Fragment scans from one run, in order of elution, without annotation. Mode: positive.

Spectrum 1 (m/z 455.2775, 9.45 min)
major (40-100%) | 98.9845 / 155.0098
moderate (10-40%) | 119.0847 / 147.1194 / 163.1461 / 173.0248 / 175.1463 / 187.1452 / 191.1737 / 201.1657 / 453.3008
minor (0-10%) | 120.0872 / 127.0758 / 133.1014 / 144.0883 / 173.1371 / 176.8842 / 184.9825 / 189.1646 / 193.1238 / 203.1763 / 215.1732 / 219.0292 / 257.2278 / 313.2697 / 320.3002 / 342.2364 / 367.2680

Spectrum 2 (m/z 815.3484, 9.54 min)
major (40-100%) | 419.2762
moderate (10-40%) | 420.2779 / 533.2546 / 815.3414
minor (0-10%) | 146.8427 / 155.0682 / 196.0851 / 288.1310 / 341.2402 / 342.1257 / 344.1915 / 359.2547 / 406.2610 / 419.1896 / 419.3368 / 421.2826 / 471.3389 / 533.7546 / 534.2545 / 535.2689 / 562.2517 / 623.2952 / 705.2925 / 706.2895 / 723.2941 / 724.2867 / 724.3060 / 725.3148

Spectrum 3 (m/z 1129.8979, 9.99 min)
major (40-100%) | 359.2947
moderate (10-40%) | 341.2833 / 360.2974
minor (0-10%) | 149.1329 / 163.1481 / 169.1219 / 177.1634 / 191.1794 / 195.1372 / 209.1528 / 223.1689 / 245.2257 / 249.1839 / 263.2000 / 323.2722 / 342.2869 / 361.2998

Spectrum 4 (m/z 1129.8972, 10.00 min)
major (40-100%) | 359.2943
moderate (10-40%) | 341.2833 / 360.2971
minor (0-10%) | 135.1177 / 149.1325 / 163.1478 / 169.1212 / 177.1632 / 191.1783 / 195.1376 / 209.1529 / 223.1693 / 245.2255 / 249.1843 / 263.2003 / 323.2719 / 342.2852 / 361.2987

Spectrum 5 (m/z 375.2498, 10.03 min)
major (40-100%) | 375.2490
moderate (10-40%) | 95.0871 / 107.0855 / 109.1042 / 119.0843 / 123.1140 / 133.1029 / 134.1168 / 135.1172 / 145.1057 / 149.0969 / 149.1318 / 151.1456 / 161.1329 / 163.1476 / 165.1186 / 171.1132 / 217.2000 / 222.1583 / 225.0832 / 232.1822 / 242.1705 / 254.0645 / 309.1329 / 321.2758 / 335.1902 / 343.2590 / 360.2861

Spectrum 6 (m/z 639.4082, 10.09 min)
major (40-100%) | 639.4065
moderate (10-40%) | 319.2247 / 363.2135
minor (0-10%) | 83.9519 / 131.0864 / 133.0874 / 151.0834 / 151.1714 / 152.0917 / 155.0674 / 175.0910 / 177.1248 / 193.1016 / 213.9228 / 285.2412 / 286.1607 / 307.2235 / 308.2407 / 341.2154 / 359.2915 / 360.2316 / 361.2585 / 363.2757 / 364.2228 / 505.2076 / 535.3004 / 551.5692 / 637.3823

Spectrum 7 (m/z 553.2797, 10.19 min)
major (40-100%) | 553.2805
moderate (10-40%) | 551.3536
minor (0-10%) | 147.1167 / 229.1605 / 251.1946 / 257.0772 / 257.1638 / 258.1707 / 301.1326 / 371.2237 / 407.2133 / 413.2102 / 422.3882 / 431.2234 / 431.2354 / 431.3658 / 451.2136 / 454.2581 / 465.2219 / 466.2237 / 481.2518 / 481.2856 / 509.2516 / 510.2507 / 511.2649 / 525.2821 / 526.2848 / 535.2576

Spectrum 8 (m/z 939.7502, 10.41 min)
major (40-100%) | 639.4859
moderate (10-40%) | 339.2189 / 357.2308 / 375.2404 / 640.4891
minor (0-10%) | 340.2233 / 358.2332 / 376.2448 / 641.4913

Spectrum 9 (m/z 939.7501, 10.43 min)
major (40-100%) | 357.2301 / 639.4862 / 640.4891
moderate (10-40%) | 339.2186 / 375.2404 / 641.4896
minor (0-10%) | 340.2217 / 358.2338 / 376.2430

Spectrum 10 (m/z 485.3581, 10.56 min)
major (40-100%) | 485.3601
moderate (10-40%) | 321.2737
minor (0-10%) | 103.0350 / 107.0831 / 132.0988 / 136.1410 / 137.0982 / 155.0107 / 162.0876 / 181.0616 / 185.0472 / 187.0753 / 215.1835 / 221.1729 / 223.2263 / 263.0585 / 265.2198 / 279.1263 / 287.1972 / 293.3438 / 313.2734 / 321.2094 / 322.2763 / 322.3100 / 428.2007 / 447.3476 / 474.8627 / 483.3438

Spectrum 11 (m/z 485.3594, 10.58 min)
major (40-100%) | 485.3600
moderate (10-40%) | 155.0093 / 321.2764
minor (0-10%) | 98.9848 / 119.1024 / 140.9747 / 152.1137 / 161.0946 / 167.0930 / 173.1343 / 187.0698 / 188.0732 / 201.1752 / 243.2141 / 255.1969 / 264.0782 / 307.2625 / 313.2807 / 322.2767 / 329.2502 / 339.2192 / 359.1646 / 395.2461 / 462.1980 / 471.2742 / 483.3062 / 483.3465 / 483.3796

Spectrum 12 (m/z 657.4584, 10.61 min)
major (40-100%) | 337.1796 / 355.1916 / 359.2559
moderate (10-40%) | 185.0115 / 189.0050 / 199.0252 / 215.0557 / 271.0834 / 299.1138 / 321.2388 / 323.2514 / 335.1619 / 336.1739 / 338.1849 / 339.1823 / 340.1846 / 341.1787 / 354.1871 / 356.1931 / 357.1900 / 360.2579 / 373.1888 / 655.4564
minor (0-10%) | 198.9983 / 241.0742 / 358.1964 / 375.1952 / 657.4525

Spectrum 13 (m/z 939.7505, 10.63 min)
major (40-100%) | 343.2207 / 357.2293 / 637.4698 / 639.4855
moderate (10-40%) | 337.2045 / 339.2195 / 344.2242 / 355.2151 / 373.2251 / 375.2395 / 636.4590 / 638.4747 / 640.4875 / 641.4869
minor (0-10%) | 321.2077 / 338.2098 / 340.2194 / 345.2339 / 356.2186 / 358.2328 / 359.2367 / 374.2274 / 376.2446 / 635.4501 / 642.4703

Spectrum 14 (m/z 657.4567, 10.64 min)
major (40-100%) | 271.0847 / 321.2383 / 337.1811 / 355.1876 / 373.1872
moderate (10-40%) | 170.9939 / 185.0093 / 199.0234 / 215.0569 / 217.0536 / 273.0799 / 285.0985 / 289.0918 / 299.1135 / 322.2398 / 336.1757 / 338.1850 / 339.1811 / 341.1773 / 356.1913 / 357.1910 / 359.2544 / 371.1855 / 372.1947 / 374.1870 / 375.1847 / 391.2015 / 655.4369

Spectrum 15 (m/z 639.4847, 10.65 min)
major (40-100%) | 343.2208 / 355.2143
moderate (10-40%) | 299.2556 / 337.2053 / 339.2179 / 344.2240 / 357.2323 / 373.2255
minor (0-10%) | 121.1020 / 135.1177 / 149.1356 / 151.1467 / 161.1300 / 253.2540 / 287.2711 / 300.2589 / 321.2383 / 322.2378 / 323.2952 / 338.2090 / 340.2249 / 341.2106 / 345.2276 / 349.2734 / 356.2140 / 374.2272 / 375.2418 / 637.4728

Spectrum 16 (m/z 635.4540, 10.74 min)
major (40-100%) | 321.2389 / 337.2087 / 355.2149 / 373.2240 / 635.4536
moderate (10-40%) | 299.2589 / 322.2365 / 335.1217 / 338.2113 / 339.2105 / 356.2158 / 374.2245
minor (0-10%) | 141.1588 / 181.0748 / 191.1851 / 198.2117 / 245.2231 / 263.1583 / 263.2369 / 281.2475 / 287.1970 / 323.2468 / 323.2951 / 335.2515 / 337.1615 / 338.3088 / 341.2249 / 357.2217

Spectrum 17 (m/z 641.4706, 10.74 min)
major (40-100%) | 343.2206
moderate (10-40%) | 299.2570 / 344.2251
minor (0-10%) | 97.1004 / 109.1008 / 121.1043 / 123.1189 / 127.0733 / 137.1306 / 141.1268 / 141.1564 / 147.1183 / 149.1311 / 179.1768 / 189.1628 / 191.1771 / 245.2289 / 253.2501 / 281.2437 / 300.2646 / 301.2689 / 321.2368 / 322.2384 / 341.2055 / 342.2109 / 343.2989 / 345.2307 / 361.2314

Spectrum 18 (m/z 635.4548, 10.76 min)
major (40-100%) | 337.2086 / 355.2151 / 373.2265 / 635.4546
moderate (10-40%) | 299.2548 / 321.2389 / 338.2134 / 339.2028 / 343.2113 / 356.2190 / 374.2238
minor (0-10%) | 91.0608 / 109.0980 / 133.1029 / 161.1355 / 263.2346 / 281.2474 / 305.2867 / 322.2457 / 327.2231 / 335.1200 / 335.1844 / 335.2543 / 336.1255 / 337.2658 / 339.1516 / 339.2381 / 355.2827

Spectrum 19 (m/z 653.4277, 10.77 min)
major (40-100%) | 353.1759 / 371.1863 / 373.1876
moderate (10-40%) | 215.0564 / 271.0833 / 284.0924 / 352.1706 / 355.1780 / 357.1721 / 370.1923 / 372.1891 / 374.1897 / 375.1839 / 391.1966 / 653.4262
minor (0-10%) | 173.0114 / 217.0523 / 273.0786 / 285.0907 / 289.0929 / 299.1135 / 332.1425 / 334.1557 / 350.1529 / 354.1798 / 356.1776 / 650.4230 / 651.4249

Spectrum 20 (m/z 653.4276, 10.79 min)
major (40-100%) | 353.1767 / 371.1877 / 373.1873
moderate (10-40%) | 189.0050 / 215.0567 / 217.0502 / 271.0837 / 273.0791 / 289.0922 / 299.1131 / 301.1072 / 350.1542 / 352.1714 / 354.1753 / 355.1775 / 357.1737 / 370.1888 / 372.1896 / 374.1901 / 375.1831 / 391.1967 / 651.4254 / 653.4293
minor (0-10%) | 170.9950 / 300.1102 / 321.2361 / 351.1617 / 356.1784

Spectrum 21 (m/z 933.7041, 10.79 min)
major (40-100%) | 635.4550 / 636.4583
moderate (10-40%) | 337.2041 / 355.2153 / 373.2235
minor (0-10%) | 338.2092 / 356.2203 / 637.4618

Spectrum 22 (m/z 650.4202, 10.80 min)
major (40-100%) | 353.1772 / 371.1875
moderate (10-40%) | 215.0563 / 271.0828 / 334.1571 / 350.1562 / 352.1706 / 354.1808 / 355.1764 / 369.1893 / 370.1885 / 372.1912 / 373.1873
minor (0-10%) | 282.0886 / 284.0909 / 289.0898 / 295.0972 / 299.1160 / 321.2398 / 332.1459 / 350.2643 / 351.1653 / 374.1860 / 388.1894 / 391.1964 / 647.4211 / 648.4319 / 650.4167

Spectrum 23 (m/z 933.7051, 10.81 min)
major (40-100%) | 635.4549 / 636.4574
moderate (10-40%) | 355.2148 / 373.2262
minor (0-10%) | 337.2036 / 338.2084 / 343.2219 / 356.2169 / 374.2291 / 637.4627

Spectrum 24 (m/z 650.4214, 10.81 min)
major (40-100%) | 353.1754 / 371.1878 / 373.1860
moderate (10-40%) | 215.0577 / 271.0842 / 321.2396 / 332.1430 / 334.1568 / 350.1524 / 352.1696 / 354.1821 / 355.1770 / 370.1881 / 372.1906 / 391.1963 / 650.4214
minor (0-10%) | 173.0083 / 185.0115 / 284.0895 / 285.0981 / 289.0928 / 299.1118 / 350.2698 / 351.1747 / 369.1876 / 374.1882 / 647.4316 / 648.4313

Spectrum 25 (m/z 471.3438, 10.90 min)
major (40-100%) | 155.0102 / 471.3417
moderate (10-40%) | 98.9841 / 131.0820 / 321.2739 / 355.2141 / 357.2157
minor (0-10%) | 114.0867 / 143.0848 / 150.1319 / 155.0425 / 161.1454 / 163.1425 / 164.1520 / 165.0956 / 173.0182 / 205.1615 / 227.1485 / 243.2046 / 299.2610 / 301.1157 / 312.2230 / 321.2280 / 322.2776 / 338.2085 / 356.2159 / 373.2275 / 469.3279

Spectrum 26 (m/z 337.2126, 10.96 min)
major (40-100%) | 337.2080
moderate (10-40%) | 95.0838 / 98.9760 / 107.0832 / 109.1022 / 119.0396 / 121.0778 / 123.1201 / 123.1473 / 133.1006 / 137.1333 / 141.0185 / 141.1268 / 163.1070 / 169.0560 / 179.0768 / 185.0446 / 205.0735 / 207.0880 / 208.1392 / 215.1451 / 219.1250 / 221.0903 / 235.1236 / 237.1794 / 250.2455 / 279.2227 / 295.1887

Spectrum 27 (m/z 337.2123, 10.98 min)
major (40-100%) | 71.0660 / 89.9471 / 97.0711 / 105.0737 / 109.0192 / 109.1054 / 135.1189 / 147.1190 / 153.0542 / 161.1299 / 167.0735 / 168.1105 / 169.0137 / 171.0718 / 177.1064 / 185.0122 / 197.1333 / 199.0917 / 201.1613 / 215.2070 / 227.1309 / 235.2425 / 239.1398 / 245.2272 / 259.2426 / 261.1119 / 291.1862 / 325.2001

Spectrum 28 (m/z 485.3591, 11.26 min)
major (40-100%) | 485.3569
minor (0-10%) | 94.0785 / 95.0853 / 115.0591 / 133.1001 / 135.1201 / 140.0652 / 143.8950 / 155.0114 / 155.0450 / 165.0931 / 207.1394 / 233.1677 / 244.0921 / 251.1643 / 263.1230 / 281.1590 / 321.2748 / 331.2156 / 331.3185 / 360.2426 / 393.2142 / 438.2667 / 481.9668 / 482.3256 / 482.3954 / 483.2917 / 483.3446

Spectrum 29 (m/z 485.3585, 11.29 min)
major (40-100%) | 485.3581
minor (0-10%) | 107.1036 / 109.1042 / 132.0804 / 138.0143 / 147.0451 / 159.1181 / 163.1460 / 165.0919 / 166.0953 / 171.0690 / 184.1370 / 187.0356 / 191.1068 / 228.0932 / 232.1670 / 252.9504 / 290.0709 / 295.2054 / 321.2727 / 344.9810 / 349.2696 / 357.2158 / 422.1998 / 429.3653 / 431.7741 / 482.3442 / 483.3370

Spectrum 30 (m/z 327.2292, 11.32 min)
major (40-100%) | 327.2285
moderate (10-40%) | 135.1119 / 145.1097 / 158.9929 / 159.1157 / 161.1405 / 163.1528 / 178.1315 / 180.0520 / 215.1835 / 217.1196 / 217.2001 / 261.8896 / 262.2596 / 271.2097 / 275.1554 / 285.1748 / 303.1749 / 325.2113
minor (0-10%) | 111.0081 / 111.0751 / 121.1065 / 123.1119 / 147.1175 / 173.0951 / 195.0733 / 285.2120 / 307.2209

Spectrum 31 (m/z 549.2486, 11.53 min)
major (40-100%) | 521.2517 / 549.2480
moderate (10-40%) | 493.2592 / 522.2566
minor (0-10%) | 163.1476 / 191.2059 / 255.0731 / 281.1071 / 293.2008 / 311.2218 / 389.1335 / 389.3452 / 420.2275 / 421.2381 / 421.2938 / 446.1963 / 447.2161 / 448.2202 / 461.2002 / 475.2149 / 477.2558 / 495.2677 / 508.2491 / 514.2846 / 524.2670 / 529.3199 / 546.4838 / 547.4868

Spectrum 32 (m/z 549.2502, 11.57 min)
major (40-100%) | 521.2520 / 549.2494
moderate (10-40%) | 461.1969 / 463.2188 / 493.2509 / 522.2534 / 523.2651
minor (0-10%) | 171.1107 / 195.0317 / 299.2072 / 420.2290 / 421.2347 / 422.2328 / 423.2499 / 433.2092 / 448.2243 / 449.2207 / 476.2154 / 490.2391 / 495.2787 / 505.2552 / 508.2368 / 509.2473 / 510.2689 / 522.3029 / 546.4850 / 547.4473 / 547.4911

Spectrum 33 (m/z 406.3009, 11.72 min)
major (40-100%) | 112.9998 / 169.0284 / 406.3009
moderate (10-40%) | 93.0750 / 109.1068 / 112.1210 / 117.9730 / 119.0918 / 129.1051 / 133.0603 / 135.0800 / 147.0816 / 192.0951 / 221.9781 / 236.0667 / 238.0744 / 243.0720 / 251.8962 / 263.0623 / 272.0488 / 281.1736 / 299.1853 / 299.8072 / 315.2623 / 321.2264 / 327.2268 / 337.2576 / 359.2784

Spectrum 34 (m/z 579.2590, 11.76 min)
major (40-100%) | 535.2698 / 536.2724
moderate (10-40%) | 489.2715 / 537.2833 / 538.2876
minor (0-10%) | 140.0418 / 159.1233 / 180.1008 / 192.8339 / 215.0670 / 271.2458 / 293.2283 / 309.1297 / 331.1560 / 392.4030 / 434.2039 / 447.2074 / 461.2312 / 462.2441 / 475.2967 / 490.2414 / 506.2213 / 507.2722 / 520.1318 / 521.2930 / 524.0196 / 536.3477 / 543.4996

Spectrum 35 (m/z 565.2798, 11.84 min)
major (40-100%) | 563.2625 / 565.2783
moderate (10-40%) | 135.1177 / 176.9421 / 221.1284 / 299.2388 / 325.2167 / 506.2642 / 507.2307 / 521.2378 / 534.2447 / 535.2303 / 563.3800
minor (0-10%) | 103.0592 / 145.0967 / 163.1440 / 165.0956 / 176.1524 / 189.0077 / 260.0141 / 260.9734 / 295.1097 / 351.2225 / 360.1671 / 369.0028 / 507.2818 / 524.2463 / 535.2776

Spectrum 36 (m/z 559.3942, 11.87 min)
major (40-100%) | 263.2356 / 559.3936
moderate (10-40%) | 95.0906 / 109.1044 / 111.1174 / 119.0893 / 121.1010 / 123.0793 / 135.1180 / 144.0821 / 147.1177 / 149.1308 / 151.1122 / 151.1492 / 161.1331 / 179.1440 / 179.1799 / 219.2108 / 221.1884 / 221.2210 / 245.2220 / 253.2186 / 319.1893 / 329.2434 / 337.2026 / 337.2269 / 338.2409 / 557.3749

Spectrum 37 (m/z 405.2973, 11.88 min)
major (40-100%) | 403.2803 / 405.2969
moderate (10-40%) | 113.0017 / 157.1063 / 169.0267 / 177.0931 / 215.1049 / 319.1900 / 337.2028 / 338.2091 / 343.2585 / 363.0594 / 403.3340
minor (0-10%) | 112.9559 / 130.0508 / 149.1303 / 163.1579 / 193.1956 / 216.0739 / 280.7927 / 289.2762 / 293.2034 / 320.1691 / 360.8206 / 377.1311 / 388.1659 / 392.9702 / 402.9109

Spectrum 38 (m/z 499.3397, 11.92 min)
major (40-100%) | 499.3392
moderate (10-40%) | 98.9837 / 155.0122 / 162.9879 / 179.1065 / 198.0190 / 217.1972 / 283.2454 / 285.2654 / 497.3514
minor (0-10%) | 67.9950 / 133.0990 / 146.0010 / 147.1146 / 147.8103 / 150.1370 / 155.0848 / 155.9946 / 165.0703 / 168.0976 / 177.1619 / 199.1590 / 287.2412 / 333.1739 / 367.0395 / 463.2954 / 484.3683 / 497.4593

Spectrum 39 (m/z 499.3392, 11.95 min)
major (40-100%) | 499.3355
moderate (10-40%) | 98.9844 / 129.9963 / 135.1225 / 137.0576 / 147.1155 / 150.0785 / 155.0095 / 155.0391 / 157.0062 / 161.1381 / 168.9207 / 173.0992 / 173.1292 / 187.0863 / 189.1651 / 195.7653 / 197.9965 / 216.1323 / 241.0954 / 305.2590 / 339.2825 / 350.0988 / 397.3324 / 404.8242 / 482.3119 / 496.4178 / 497.2148

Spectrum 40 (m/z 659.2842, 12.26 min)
major (40-100%) | 659.2834
moderate (10-40%) | 335.2510 / 583.2502
minor (0-10%) | 117.0890 / 129.0910 / 131.0816 / 135.0736 / 135.1149 / 179.0982 / 191.0736 / 229.1585 / 263.1257 / 265.2646 / 269.1148 / 289.2513 / 301.1341 / 327.7348 / 335.1621 / 339.0986 / 342.1846 / 345.2833 / 348.2519 / 453.2773 / 527.1921 / 582.2582 / 637.2915 / 654.6657 / 657.4339

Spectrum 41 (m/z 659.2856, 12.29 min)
major (40-100%) | 659.2817
moderate (10-40%) | 335.2531
minor (0-10%) | 93.0708 / 97.0650 / 159.0252 / 180.1851 / 191.1726 / 194.1773 / 207.2021 / 221.1548 / 236.2369 / 300.1884 / 301.1313 / 312.0717 / 319.2620 / 325.1729 / 327.2386 / 349.2410 / 377.2595 / 413.0799 / 479.7301 / 487.9325 / 639.4670 / 640.3241 / 656.4476 / 656.5492 / 657.4070 / 657.4543

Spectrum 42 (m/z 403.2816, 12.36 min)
major (40-100%) | 137.0599
moderate (10-40%) | 138.0637 / 163.0757 / 177.0904 / 191.1088
minor (0-10%) | 109.0661 / 120.0816 / 121.0619 / 133.0670 / 135.0836 / 139.0657 / 145.1017 / 147.0501 / 149.0579 / 149.0990 / 151.0758 / 160.9691 / 164.0769 / 178.0968 / 219.1372 / 403.2793

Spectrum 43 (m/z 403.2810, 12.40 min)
major (40-100%) | 137.0603
moderate (10-40%) | 151.0757 / 163.0752 / 177.0918 / 191.1048
minor (0-10%) | 109.0661 / 120.0830 / 121.0648 / 123.8629 / 123.9647 / 125.1322 / 135.0777 / 136.9988 / 138.0642 / 146.9796 / 149.0955 / 164.0768 / 166.0843 / 174.1664 / 176.0840 / 178.0946 / 192.1099 / 219.0085 / 232.2399 / 281.0158 / 283.2929 / 401.3124 / 403.2798

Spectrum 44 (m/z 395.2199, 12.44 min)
major (40-100%) | 158.9954 / 167.0384 / 170.9953 / 173.0108 / 174.9917 / 176.9836 / 177.0063 / 184.9852 / 185.0091 / 189.0054 / 199.0012
moderate (10-40%) | 116.9751 / 126.9662 / 131.0007 / 142.9995 / 145.0158 / 155.0354 / 157.0140 / 160.9886 / 181.0523 / 187.0039 / 187.0255 / 199.0257 / 201.0383 / 203.0197 / 315.1650 / 331.1765 / 349.1876

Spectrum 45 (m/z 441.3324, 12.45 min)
major (40-100%) | 441.3263
moderate (10-40%) | 105.0698 / 107.0853 / 120.0915 / 128.9965 / 131.9937 / 133.1032 / 135.1178 / 140.0723 / 151.0729 / 158.0304 / 159.1173 / 161.1321 / 165.0868 / 177.0930 / 180.9894 / 189.1594 / 191.1031 / 217.1884 / 234.0153 / 273.1115 / 291.0977 / 305.2813 / 334.1744 / 335.1735 / 402.6991 / 439.1993 / 439.5021

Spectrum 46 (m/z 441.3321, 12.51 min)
major (40-100%) | 158.0349 / 160.9907 / 203.1811 / 393.1866 / 441.3268
moderate (10-40%) | 83.9920 / 107.0893 / 125.1115 / 132.1018 / 135.0798 / 135.1154 / 140.0685 / 147.1162 / 160.0743 / 165.0934 / 184.8282 / 189.0157 / 198.9933 / 205.0078 / 205.1616 / 206.0480 / 219.1924 / 221.1137 / 226.1312 / 305.2860 / 306.2772 / 312.1529 / 438.5055

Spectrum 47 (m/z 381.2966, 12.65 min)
major (40-100%) | 153.0217 / 170.9954 / 174.9902 / 185.0107 / 189.0050 / 199.0270
moderate (10-40%) | 131.0005 / 132.9967 / 140.9928 / 142.9977 / 152.9985 / 156.9813 / 157.0157 / 165.0215 / 167.0373 / 169.0195 / 169.0269 / 172.9919 / 176.9867 / 181.0513 / 183.0469 / 184.9885 / 187.0072 / 191.0021 / 195.0670 / 199.0005 / 203.0205 / 339.1764

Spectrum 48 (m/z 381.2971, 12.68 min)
major (40-100%) | 130.9997 / 170.9950 / 174.9907 / 185.0112 / 187.0058 / 189.0056 / 191.0013 / 199.0252
moderate (10-40%) | 116.9852 / 132.9966 / 140.9949 / 143.0014 / 152.9957 / 153.0218 / 155.0000 / 155.0182 / 156.9809 / 157.0151 / 167.0093 / 167.0362 / 171.0314 / 181.0529 / 184.9852 / 195.0690 / 199.0065 / 201.0220 / 203.0203 / 213.0388

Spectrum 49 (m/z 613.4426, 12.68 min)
major (40-100%) | 613.4420
moderate (10-40%) | 279.2278 / 328.2299 / 335.2172 / 337.2340 / 611.4227
minor (0-10%) | 123.0767 / 169.1171 / 187.1367 / 195.1038 / 195.1417 / 247.1313 / 281.2437 / 289.2120 / 299.2569 / 317.2095 / 319.2164 / 320.2347 / 327.2242 / 329.2372 / 333.2024 / 334.2140 / 336.2206 / 439.2747 / 517.4067 / 597.4466 / 599.4733 / 611.5336

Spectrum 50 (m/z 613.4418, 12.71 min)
major (40-100%) | 613.4437
moderate (10-40%) | 317.2086 / 327.2215 / 328.2271 / 334.2111 / 335.2147 / 611.4224
minor (0-10%) | 107.0859 / 121.1044 / 133.1037 / 147.1139 / 181.1126 / 195.1345 / 205.1248 / 221.1157 / 247.1266 / 263.2346 / 277.2136 / 314.2181 / 316.1994 / 326.2549 / 333.2045 / 336.2218 / 337.2318 / 517.3990 / 594.4163 / 597.4332 / 598.4541

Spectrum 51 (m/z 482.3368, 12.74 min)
major (40-100%) | 319.2574 / 482.3371
moderate (10-40%) | 186.0645 / 227.1021 / 252.9464 / 383.0577 / 385.0904
minor (0-10%) | 119.0830 / 166.9964 / 187.0788 / 189.1310 / 254.9621 / 266.9669 / 268.9470 / 286.9704 / 294.9683 / 300.9861 / 304.9814 / 310.9554 / 320.2610 / 320.9858 / 323.0268 / 324.9663 / 336.9807 / 341.0105 / 351.0257 / 389.2492 / 479.2937

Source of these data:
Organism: Homo sapiens
Instrument: maXis
Study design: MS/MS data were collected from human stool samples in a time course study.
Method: maXis instrument, MS/MS
Material: stool
Dataset: Human Stool Study from Human Stool
Repository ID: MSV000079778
